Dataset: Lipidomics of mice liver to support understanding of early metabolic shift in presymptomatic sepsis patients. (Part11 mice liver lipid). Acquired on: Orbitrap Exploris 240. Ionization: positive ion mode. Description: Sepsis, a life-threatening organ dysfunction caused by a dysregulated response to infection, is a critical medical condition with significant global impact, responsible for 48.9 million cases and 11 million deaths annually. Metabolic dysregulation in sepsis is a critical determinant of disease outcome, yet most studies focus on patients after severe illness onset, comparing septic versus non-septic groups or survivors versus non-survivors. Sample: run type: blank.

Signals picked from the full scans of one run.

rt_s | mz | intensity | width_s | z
799 | 761.117 | 3.0e5 | 9 | 3
799 | 939.301 | 2.9e5 | 9 | -
799 | 610.625 | 2.2e5 | 14 | -
800 | 785.580 | 8.4e5 | 10 | -
800 | 723.532 | 7.4e5 | 66 | -
800 | 841.493 | 7.1e5 | 7 | -
800 | 819.603 | 6.7e5 | 7 | -
800 | 788.693 | 6.7e5 | 5 | -
800 | 775.574 | 6.0e5 | 8 | 3
800 | 778.909 | 5.6e5 | 5 | -
800 | 797.837 | 5.4e5 | 11 | -
800 | 772.453 | 5.2e5 | 11 | -
800 | 767.565 | 4.9e5 | 10 | -
800 | 762.672 | 4.7e5 | 8 | -
800 | 841.369 | 4.6e5 | 6 | -
800 | 809.596 | 4.6e5 | 5 | 3
800 | 806.477 | 4.4e5 | 6 | -
800 | 826.608 | 4.4e5 | 10 | -
800 | 803.258 | 4.4e5 | 5 | -
800 | 973.721 | 4.3e5 | 6 | -
800 | 787.134 | 4.3e5 | 6 | 3
800 | 837.616 | 4.1e5 | 14 | -
800 | 779.018 | 4.1e5 | 5 | -
800 | 1198.385 | 4.0e5 | 3 | -
800 | 814.487 | 3.6e5 | 3 | -
800 | 814.711 | 3.5e5 | 5 | -
800 | 790.363 | 3.4e5 | 7 | -
800 | 861.385 | 3.4e5 | 7 | -
800 | 854.005 | 3.2e5 | 5 | -
800 | 839.368 | 3.2e5 | 6 | -
800 | 817.712 | 3.0e5 | 7 | -
800 | 921.677 | 2.3e5 | 6 | -
800 | 814.602 | 7.3e5 | 7 | -
800 | 793.697 | 6.5e5 | 5 | -
800 | 830.488 | 6.1e5 | 9 | -
800 | 780.463 | 5.8e5 | 5 | -
800 | 787.026 | 5.7e5 | 5 | -
800 | 879.648 | 5.6e5 | 5 | -
800 | 837.740 | 5.3e5 | 7 | -
800 | 796.807 | 5.2e5 | 6 | -
800 | 796.698 | 4.9e5 | 3 | 3
800 | 814.936 | 4.8e5 | 3 | -
800 | 834.117 | 4.7e5 | 11 | -
800 | 626.514 | 4.6e5 | 4 | -
800 | 775.791 | 4.6e5 | 5 | -
800 | 835.991 | 4.4e5 | 3 | -
800 | 605.585 | 4.3e5 | 3 | -
800 | 811.263 | 4.2e5 | 7 | 3
800 | 784.577 | 4.0e5 | 15 | -
800 | 806.374 | 4.0e5 | 4 | 3
800 | 767.458 | 3.9e5 | 5 | 3
800 | 813.044 | 3.8e5 | 4 | -
800 | 962.515 | 3.8e5 | 6 | -
800 | 791.916 | 3.8e5 | 7 | -
800 | 790.083 | 3.8e5 | 6 | -
800 | 841.243 | 3.6e5 | 7 | -
800 | 850.503 | 3.4e5 | 4 | -
800 | 744.995 | 3.4e5 | 3 | -
800 | 855.878 | 3.3e5 | 5 | -
800 | 746.442 | 3.2e5 | 4 | -
800 | 1183.875 | 3.1e5 | 8 | 2
800 | 751.445 | 3.0e5 | 7 | -
800 | 770.068 | 3.0e5 | 6 | -
800 | 812.100 | 2.9e5 | 7 | -
800 | 829.610 | 2.9e5 | 5 | -
800 | 821.230 | 2.8e5 | 5 | -
800 | 203.086 | 2.4e5 | 25 | -
800 | 791.696 | 2.4e5 | 7 | 3
801 | 610.540 | 1.1e6 | 5 | 1
801 | 565.567 | 6.0e5 | 14 | 1
801 | 798.475 | 5.7e5 | 6 | -
801 | 816.268 | 3.6e5 | 5 | -
801 | 824.492 | 3.6e5 | 4 | -
801 | 798.259 | 3.5e5 | 14 | -
801 | 1213.149 | 3.4e5 | 5 | -
801 | 974.125 | 3.3e5 | 8 | -
801 | 974.326 | 3.2e5 | 6 | -
801 | 762.457 | 3.1e5 | 4 | 3
801 | 832.500 | 3.0e5 | 3 | -
801 | 804.711 | 2.9e5 | 5 | -
801 | 892.535 | 2.4e5 | 5 | 3
802 | 985.731 | 4.9e5 | 8 | -
802 | 804.596 | 4.5e5 | 5 | 3
802 | 786.914 | 4.4e5 | 7 | -
802 | 799.923 | 4.2e5 | 3 | -
802 | 759.452 | 4.2e5 | 5 | -
802 | 803.035 | 3.8e5 | 3 | 3
802 | 765.899 | 3.8e5 | 7 | -
802 | 1227.407 | 3.5e5 | 5 | -
802 | 809.485 | 3.5e5 | 4 | -
802 | 864.639 | 3.3e5 | 4 | -
802 | 1212.896 | 3.2e5 | 7 | 2
802 | 811.488 | 3.2e5 | 5 | -
802 | 985.332 | 3.0e5 | 4 | -
802 | 1241.916 | 2.7e5 | 7 | 2
802 | 812.820 | 2.5e5 | 5 | -
802 | 1082.054 | 2.3e5 | 5 | -
802 | 824.277 | 4.4e5 | 7 | -
802 | 717.536 | 4.0e5 | 5 | -
802 | 985.531 | 3.8e5 | 7 | -
802 | 812.931 | 3.4e5 | 7 | -
802 | 783.690 | 3.4e5 | 7 | -
802 | 1227.657 | 2.8e5 | 5 | 2
802 | 843.797 | 2.5e5 | 8 | -
802 | 1227.908 | 2.4e5 | 5 | -
802 | 790.029 | 2.3e5 | 6 | -
802 | 833.737 | 2.2e5 | 3 | -
803 | 638.656 | 4.7e5 | 14 | -
803 | 1008.748 | 3.8e5 | 5 | -
803 | 799.807 | 3.2e5 | 5 | -
803 | 996.940 | 3.2e5 | 5 | -
803 | 1242.169 | 3.0e5 | 7 | -
803 | 1008.950 | 3.0e5 | 5 | -
803 | 795.033 | 2.7e5 | 3 | -
803 | 1256.677 | 2.6e5 | 5 | -
803 | 725.832 | 2.4e5 | 5 | -
804 | 997.141 | 4.3e5 | 5 | -
804 | 1256.428 | 3.5e5 | 3 | 2
804 | 1009.150 | 3.3e5 | 3 | -
804 | 1020.557 | 3.1e5 | 6 | -
804 | 848.514 | 3.0e5 | 14 | -
804 | 1020.158 | 2.8e5 | 3 | -
804 | 833.617 | 2.4e5 | 7 | 3
804 | 1020.959 | 2.3e5 | 6 | -
804 | 1020.759 | 3.8e5 | 5 | -
804 | 863.138 | 3.6e5 | 8 | -
804 | 853.300 | 3.6e5 | 5 | -
804 | 1032.168 | 2.8e5 | 5 | -
804 | 1032.569 | 2.6e5 | 4 | -
804 | 1270.939 | 2.3e5 | 6 | -
804 | 350.893 | 2.2e5 | 53 | -
804 | 750.850 | 2.2e5 | 6 | -
804 | 939.100 | 2.2e5 | 5 | -
805 | 1043.775 | 4.5e5 | 5 | -
805 | 1020.358 | 4.1e5 | 5 | -
805 | 742.414 | 2.7e5 | 7 | -
805 | 1009.351 | 2.5e5 | 5 | -
805 | 1285.449 | 2.2e5 | 5 | 2
806 | 862.974 | 3.4e5 | 5 | -
806 | 1031.966 | 3.3e5 | 3 | -
806 | 1032.367 | 3.1e5 | 6 | -
806 | 1055.584 | 3.0e5 | 6 | -
806 | 1043.975 | 2.5e5 | 5 | -
806 | 1044.175 | 2.4e5 | 5 | -
806 | 863.310 | 2.2e5 | 5 | -
806 | 1300.211 | 2.2e5 | 7 | -
806 | 1055.384 | 3.9e5 | 4 | -
806 | 872.648 | 3.1e5 | 5 | -
806 | 338.342 | 3.0e5 | 31 | -
806 | 1067.192 | 2.9e5 | 5 | -
806 | 1043.574 | 2.8e5 | 6 | -
806 | 882.323 | 2.6e5 | 5 | 3
806 | 1054.983 | 2.6e5 | 6 | -
806 | 1299.960 | 2.6e5 | 4 | -
806 | 733.980 | 2.3e5 | 5 | -
806 | 758.854 | 2.3e5 | 6 | -
806 | 750.420 | 2.3e5 | 4 | -
806 | 1314.471 | 2.2e5 | 5 | 2
807 | 1055.182 | 3.5e5 | 7 | -
807 | 1066.991 | 3.4e5 | 5 | -
807 | 1066.791 | 3.0e5 | 6 | -
807 | 1078.600 | 2.8e5 | 5 | -
807 | 882.157 | 2.8e5 | 3 | 3
807 | 843.964 | 2.7e5 | 6 | -
807 | 767.147 | 2.3e5 | 5 | -
807 | 1271.440 | 2.3e5 | 4 | -
808 | 368.425 | 3.5e5 | 28 | -
808 | 911.346 | 2.8e5 | 4 | 3
808 | 767.290 | 2.7e5 | 4 | -
808 | 901.838 | 2.6e5 | 3 | -
808 | 1090.611 | 2.5e5 | 3 | -
808 | 891.996 | 2.3e5 | 5 | 3
808 | 775.723 | 2.2e5 | 4 | -
808 | 1090.409 | 2.2e5 | 5 | -
808 | 1101.817 | 4.3e5 | 5 | -
808 | 1078.399 | 2.9e5 | 6 | -
808 | 1090.207 | 2.9e5 | 6 | -
808 | 901.672 | 2.8e5 | 5 | 3
808 | 792.165 | 2.5e5 | 3 | -
808 | 1343.742 | 2.3e5 | 4 | -
808 | 784.019 | 2.3e5 | 6 | -
808 | 1089.807 | 2.3e5 | 4 | -
809 | 1113.423 | 3.6e5 | 5 | -
809 | 1113.624 | 2.5e5 | 3 | -
809 | 800.456 | 2.5e5 | 3 | -
809 | 1101.615 | 2.5e5 | 5 | -
809 | 792.306 | 2.4e5 | 4 | -
809 | 680.480 | 1.1e6 | 65 | -
809 | 950.208 | 2.5e5 | 4 | -
809 | 940.367 | 2.5e5 | 4 | 3
809 | 931.026 | 2.4e5 | 5 | -
810 | 1090.008 | 2.2e5 | 6 | -
810 | 1125.032 | 2.2e5 | 5 | -
811 | 708.512 | 1.8e6 | 66 | 1
811 | 576.535 | 4.6e5 | 12 | 1
811 | 1136.441 | 2.6e5 | 4 | -
811 | 964.780 | 2.5e5 | 33 | -
811 | 1171.666 | 2.3e5 | 4 | -
812 | 548.504 | 1.1e6 | 13 | 1
813 | 590.551 | 2.3e5 | 13 | 1
